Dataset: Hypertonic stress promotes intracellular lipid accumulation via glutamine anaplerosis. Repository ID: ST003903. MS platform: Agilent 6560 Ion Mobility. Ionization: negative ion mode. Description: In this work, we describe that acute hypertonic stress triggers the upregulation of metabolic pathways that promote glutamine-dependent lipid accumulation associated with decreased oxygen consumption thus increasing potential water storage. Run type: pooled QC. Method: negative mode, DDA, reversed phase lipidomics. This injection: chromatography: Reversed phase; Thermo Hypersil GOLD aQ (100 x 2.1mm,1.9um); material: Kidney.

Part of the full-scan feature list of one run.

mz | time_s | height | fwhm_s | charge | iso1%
557.027 | 1056 | 4.0e3 | 51 | - | -
721.042 | 1056 | 4.0e3 | 102 | - | -
549.025 | 1056 | 3.9e3 | 29 | - | -
677.030 | 1056 | 3.8e3 | 9 | - | -
371.015 | 1056 | 3.7e3 | 7 | - | -
325.000 | 1056 | 3.6e3 | 13 | - | -
605.034 | 1056 | 3.6e3 | 8 | - | -
819.049 | 1056 | 3.5e3 | 38 | - | -
727.035 | 1056 | 3.4e3 | 8 | - | -
339.004 | 1056 | 3.4e3 | 8 | - | -
1447.961 | 1057 | 6.8e3 | 20 | 1 | 83
280.983 | 1057 | 5.0e3 | 13 | - | -
547.022 | 1057 | 4.3e3 | 9 | - | -
675.700 | 1057 | 4.0e3 | 34 | - | -
779.046 | 1057 | 3.8e3 | 103 | - | -
925.059 | 1057 | 3.5e3 | 161 | - | -
280.998 | 1057 | 3.4e3 | 10 | - | -
1422.949 | 1058 | 8.7e3 | 22 | - | -
561.024 | 1058 | 4.2e3 | 20 | - | -
447.018 | 1058 | 4.2e3 | 76 | - | -
737.044 | 1058 | 4.1e3 | 103 | - | -
565.029 | 1058 | 3.6e3 | 18 | - | -
731.041 | 1058 | 3.6e3 | 40 | - | -
857.054 | 1058 | 3.5e3 | 57 | - | -
979.062 | 1058 | 3.5e3 | 155 | - | -
699.479 | 1059 | 6.2e3 | 28 | 2 | 87
769.046 | 1059 | 4.1e3 | 84 | - | -
647.036 | 1059 | 3.7e3 | 67 | - | -
947.060 | 1059 | 3.7e3 | 373 | - | -
695.040 | 1059 | 3.6e3 | 19 | - | -
407.007 | 1059 | 3.4e3 | 7 | - | -
1455.010 | 1059 | 3.3e3 | 16 | - | -
594.412 | 1060 | 5.0e3 | 25 | - | -
609.032 | 1060 | 4.1e3 | 24 | - | -
391.002 | 1060 | 3.7e3 | 6 | - | -
481.003 | 1060 | 3.6e3 | 12 | - | -
697.037 | 1060 | 3.6e3 | 14 | - | -
453.013 | 1060 | 3.6e3 | 23 | - | -
663.030 | 1060 | 3.5e3 | 12 | - | -
825.050 | 1060 | 3.5e3 | 30 | - | -
